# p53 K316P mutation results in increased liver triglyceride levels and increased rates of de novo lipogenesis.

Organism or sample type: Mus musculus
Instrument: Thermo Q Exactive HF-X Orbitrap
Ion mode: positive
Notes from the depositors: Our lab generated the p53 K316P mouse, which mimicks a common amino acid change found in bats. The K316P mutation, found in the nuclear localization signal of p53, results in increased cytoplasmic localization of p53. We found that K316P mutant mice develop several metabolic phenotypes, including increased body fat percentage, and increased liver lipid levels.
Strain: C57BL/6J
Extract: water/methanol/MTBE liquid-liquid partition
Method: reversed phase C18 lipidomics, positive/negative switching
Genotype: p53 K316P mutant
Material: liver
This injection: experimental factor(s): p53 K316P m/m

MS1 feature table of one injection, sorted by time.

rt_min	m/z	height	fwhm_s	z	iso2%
16.86	785.7386	9.6e5	11	-	-
16.86	565.5683	6.5e5	71	-	-
16.86	1311.2239	6.3e5	7	1	-
16.86	644.4953	4.9e5	57	-	-
16.86	835.7590	4.4e5	43	-	-
16.88	1111.0383	6.9e6	8	1	29
16.88	1059.0065	2.8e6	11	1	29
16.88	1175.0664	1.2e6	26	1	-
16.88	813.7694	1.0e6	8	-	-
16.88	1301.1373	7.8e5	8	1	-
16.88	1945.0223	5.8e5	8	2	-
16.88	1080.9700	5.5e5	7	-	-
16.90	1085.0221	5.5e6	10	1	32
16.90	811.7561	1.5e6	13	1	-
16.90	1275.1207	1.0e6	8	1	-
16.95	1177.0679	2.2e6	11	1	-
16.95	868.7407	9.6e5	93	-	-
16.95	875.7108	7.4e5	65	-	-
16.95	992.7484	7.3e5	71	-	-
16.95	1088.8030	6.1e5	60	-	-
16.95	814.6274	5.9e5	56	-	-
16.95	787.7538	5.6e5	7	-	-
16.95	948.7205	5.4e5	54	-	-
16.95	1114.8277	4.3e5	52	-	-
16.97	1092.9694	6.2e6	8	1	-
16.97	1150.0569	2.2e6	18	-	-
16.97	1075.9415	1.5e6	8	1	-
16.97	1163.0524	1.4e6	10	1	-
16.97	1701.2557	1.3e6	133	-	-
16.97	1806.6622	1.1e6	33	1	-
16.97	347.2732	1.1e6	8	-	-
16.97	1080.8005	6.7e5	77	1	-
16.97	340.3579	4.9e5	50	-	-
16.97	708.6145	4.4e5	40	-	-
16.99	1314.2245	3.3e7	8	1	56
16.99	1151.0484	2.4e7	8	1	38
16.99	1137.0321	1.7e7	8	1	36
16.99	1336.2003	1.1e7	8	1	65
16.99	1352.1802	9.9e6	8	1	64
16.99	338.3419	6.0e6	128	-	-
16.99	240.2324	4.2e6	110	-	-
16.99	537.4462	3.2e6	8	1	-
16.99	1798.2294	2.8e6	150	1	-
16.99	1158.0706	1.6e6	6	1	-
16.99	891.8269	1.3e6	6	-	-
16.99	1232.1480	1.2e6	8	1	-
16.99	1032.9905	1.2e6	12	1	-
16.99	1027.9568	1.2e6	6	1	-
16.99	953.8841	1.1e6	6	-	-
16.99	1394.1682	1.1e6	6	1	-
16.99	817.7576	1.1e6	6	-	-
16.99	1021.9457	1.0e6	7	-	-
16.99	681.6329	9.9e5	6	-	-
16.99	885.8239	9.7e5	6	-	-
16.99	749.6953	9.2e5	7	-	-
16.99	1405.1962	8.8e5	6	-	-
16.99	917.8416	8.7e5	8	-	-
16.99	1500.4114	7.7e5	7	-	-
16.99	1201.0846	7.6e5	22	-	-
16.99	782.7241	7.5e5	71	-	-
16.99	1124.8264	6.7e5	75	-	-
16.99	360.3629	6.7e5	45	-	-
16.99	1091.0125	6.3e5	6	-	-
16.99	1780.2194	5.0e5	7	-	-
16.99	483.3682	4.9e5	24	-	-
16.99	832.6366	4.8e5	63	-	-
16.99	780.7078	4.8e5	35	-	-
16.99	1140.8215	4.8e5	57	-	-
16.99	254.2481	4.7e5	46	-	-
16.99	754.6930	4.6e5	14	-	-
17.02	1049.9269	2.1e7	8	1	31
17.02	793.6855	1.3e7	8	1	17
17.02	1071.9089	3.0e6	8	1	31
17.02	657.5594	7.3e5	6	-	-
17.02	876.6639	6.8e5	63	-	-
17.02	1087.8811	6.1e5	6	-	-
17.02	837.7744	5.5e5	64	-	-
17.02	1452.9991	4.6e5	14	-	-
17.02	493.4255	4.5e5	56	-	-
17.02	429.3194	4.4e5	43	-	-
17.04	1827.2649	8.7e5	56	-	-
17.04	1261.1745	8.5e5	7	-	-
17.04	1820.2096	5.7e5	60	1	-
17.04	1212.8788	4.6e5	53	-	-
17.06	677.6812	1.0e6	5	-	-
17.06	537.5374	7.9e5	95	-	-
17.06	1006.9749	7.1e5	11	-	-
17.06	327.2532	4.8e5	69	-	-
17.08	799.7544	5.5e6	8	1	-
17.08	1100.9459	8.7e5	8	-	-
17.08	1702.2580	7.4e5	92	-	-
17.08	298.3472	5.6e5	37	-	-
17.08	409.3315	5.2e5	28	-	-
17.08	591.4980	4.4e5	32	-	-
17.11	1073.0219	1.5e7	8	1	30
17.11	827.7848	5.9e6	8	1	18
17.11	1094.9847	4.9e6	10	1	34
17.11	1130.0093	3.1e6	7	1	33
17.11	1077.9618	2.4e6	10	1	37
17.11	1179.0825	1.6e6	15	1	41
17.11	1165.0657	1.3e6	17	1	-
17.11	1209.1479	1.2e6	8	1	-
17.11	1195.1329	1.1e6	8	1	-
17.11	1145.9817	1.0e6	7	1	-
17.11	1183.1336	8.7e5	11	1	-
17.11	1108.0285	7.0e5	12	1	-
17.11	226.2167	6.6e5	82	-	-
17.11	1826.2614	5.6e5	67	-	-
17.11	283.2634	5.3e5	63	-	-
17.11	556.4424	4.8e5	53	-	-
17.11	683.6022	4.8e5	25	-	-
17.11	455.3882	4.6e5	61	-	-
17.11	809.7427	4.4e5	25	-	-
17.13	1099.0379	3.0e7	11	1	33
17.13	825.7712	7.9e6	10	1	-
17.13	1103.9932	2.4e6	10	1	32
17.13	773.7389	2.2e6	11	1	24
17.13	1119.9676	1.1e6	10	1	-
17.13	1169.1136	7.5e5	10	1	-
17.13	860.6667	5.0e5	42	-	-
17.15	1152.0719	7.9e6	7	1	12
17.15	801.7686	3.2e6	10	1	20
17.15	854.8047	1.3e6	10	1	-
17.15	1871.7049	8.2e5	32	1	-
17.15	1156.0259	6.0e5	8	-	-
17.15	538.4920	4.9e5	25	-	-
17.18	1047.0065	3.1e6	11	1	32
17.18	1202.0866	7.4e5	21	-	-
17.20	269.2672	4.7e5	33	-	-
17.23	1080.9694	1.1e6	8	1	-
17.23	1277.1677	4.7e5	6	1	-
17.23	1460.3737	4.7e5	10	-	-
17.25	1020.9902	1.1e6	10	1	-
17.25	619.5284	4.5e5	32	-	-
17.27	1582.4534	5.1e5	6	-	-
17.29	1113.0541	4.5e6	11	1	42
17.29	813.7704	1.2e6	10	1	-
17.29	1032.9465	6.5e5	9	1	-
17.32	1087.0383	3.7e6	10	1	33
17.32	1433.3562	2.1e6	13	1	62
17.32	1203.0969	6.7e5	18	1	-
17.32	366.1094	4.6e5	49	-	-
17.32	1576.4364	4.2e5	22	-	-
17.34	1139.0698	3.4e6	10	1	36
17.34	839.7875	7.4e5	16	-	-
17.34	787.7551	5.4e5	12	1	-
17.37	1397.3007	1.3e6	9	1	-
17.37	1363.2633	5.7e5	6	-	-
17.37	841.8006	4.6e5	7	-	-
17.39	1061.0217	7.1e5	14	1	-
17.42	1525.4201	8.2e5	13	1	77
17.46	1167.0720	5.5e5	8	-	-
17.46	793.6817	4.9e5	11	1	-
17.48	1094.9855	6.5e6	10	1	37
17.48	1179.0819	1.8e6	11	1	36
17.48	1077.9586	1.8e6	10	1	35
17.48	1165.0702	1.4e6	13	-	-
17.48	1597.5149	4.7e5	13	1	103
17.51	1099.9415	6.3e5	12	1	-
17.53	1404.2632	1.3e6	11	1	63
17.55	1399.3142	2.3e7	11	1	59
17.55	1127.0690	6.0e6	12	1	33
17.55	827.7856	1.8e6	14	1	18
17.55	1382.2884	1.7e6	11	1	68
17.58	1420.2433	5.7e6	12	1	71
17.58	1153.0844	1.8e6	14	1	33
17.58	923.7451	1.4e6	27	1	-
17.60	1101.0531	1.5e6	9	1	28
17.60	1132.0247	1.2e6	12	1	32
17.60	869.6997	1.1e6	24	-	-
17.60	1147.9984	1.1e6	12	1	37
17.60	917.7005	9.6e5	31	1	-
17.60	761.6078	6.5e5	12	-	-
17.60	871.7134	6.1e5	24	-	-
17.60	899.7400	4.3e5	23	-	-
17.62	365.2780	7.0e5	89	-	-
17.78	758.5708	4.8e6	6	1	-
17.78	782.5708	3.6e6	6	1	-
17.78	786.6022	2.7e6	6	1	-
17.78	806.5714	2.5e6	6	1	-
17.78	760.5848	2.0e6	6	-	-
17.78	810.6019	1.9e6	6	1	-
17.78	919.7153	1.6e6	28	1	-
17.78	808.5853	1.2e6	6	-	-
17.78	867.6849	8.4e5	18	1	-
17.78	891.6848	6.6e5	17	1	-
17.78	780.5540	6.4e5	5	-	-
17.78	852.7154	6.3e5	6	-	-
17.78	834.6029	6.2e5	5	-	-
17.78	941.7004	5.3e5	6	1	-
17.78	929.7577	5.2e5	6	1	-
17.78	876.7162	4.4e5	6	-	-
17.80	895.7156	3.9e6	21	1	-
17.80	893.7006	2.6e6	20	1	-
17.80	897.7287	2.3e6	24	1	-
17.80	921.7307	1.8e6	28	1	-
17.80	870.7042	5.8e5	30	-	-
17.80	927.7386	5.0e5	6	1	-
17.80	943.7156	5.0e5	12	1	-
18.27	758.5700	9.6e6	5	1	-
18.27	782.5700	8.5e6	5	1	-
18.27	806.5702	6.1e6	5	1	-
18.27	786.6012	4.8e6	5	1	29
18.27	760.5840	4.2e6	5	1	12
18.27	810.6011	3.1e6	5	1	-
18.27	415.2119	2.7e6	5	1	-
18.27	756.5544	9.8e5	5	1	-
18.27	496.3402	9.5e5	7	-	-
18.27	834.6013	8.7e5	5	1	-
18.27	780.5539	8.3e5	5	1	-
18.27	832.5858	8.1e5	5	-	-
18.27	732.5521	6.6e5	5	1	-
18.27	734.5699	6.1e5	5	1	-
18.27	637.3058	6.0e5	5	1	-
18.27	460.2698	5.0e5	5	-	-
18.27	804.5530	4.5e5	5	-	-
18.27	814.6297	4.5e5	6	-	-
18.27	764.5239	4.4e5	5	-	-
18.27	437.1938	4.4e5	5	-	-
18.78	897.7287	7.6e5	45	1	26
18.80	907.7723	4.8e5	45	-	-
